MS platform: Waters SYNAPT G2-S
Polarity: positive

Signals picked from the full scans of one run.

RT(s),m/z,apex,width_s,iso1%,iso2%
29,122.963,1.2e2,9,-,-
30,136.916,1.9e2,11,-,-
30,174.143,1.7e2,22,-,-
30,196.905,8.9e1,11,-,-
32,111.084,2.4e2,17,-,-
32,144.986,1.4e2,11,-,-
32,156.885,8.8e1,11,-,-
32,280.871,8.5e1,14,-,-
32,138.985,8.3e1,7,-,-
32,367.267,7.4e1,9,-,-
33,223.904,2.6e2,9,-,-
33,97.954,1.9e2,11,-,-
33,429.246,1.8e2,18,-,-
33,101.957,1.5e2,6,-,-
33,383.261,1.2e2,14,-,-
33,156.956,9.3e1,22,-,-
34,100.924,1.9e2,5,-,-
34,112.961,1.9e2,20,-,-
34,184.989,1.4e2,8,-,-
34,188.932,1.2e2,7,-,-
34,122.053,1.2e2,16,-,-
34,135.074,1.1e2,13,-,-
34,204.111,1.0e2,5,-,-
35,309.938,1.8e2,10,-,-
35,328.877,1.2e2,17,-,-
36,201.883,2.5e2,11,-,-
36,70.934,1.7e2,7,-,-
36,174.930,1.1e2,11,-,-
37,179.101,2.3e2,9,-,-
37,229.138,1.3e2,22,-,-
37,105.026,1.2e2,10,-,-
37,213.884,1.2e2,22,-,-
38,95.967,3.7e2,7,-,-
38,140.957,2.2e2,6,-,-
38,150.908,1.8e2,8,-,-
38,222.124,1.2e2,10,-,-
41,236.937,1.9e2,13,-,-
41,275.887,1.7e2,5,-,-
41,392.818,1.6e2,14,-,-
41,238.896,9.7e1,9,-,-
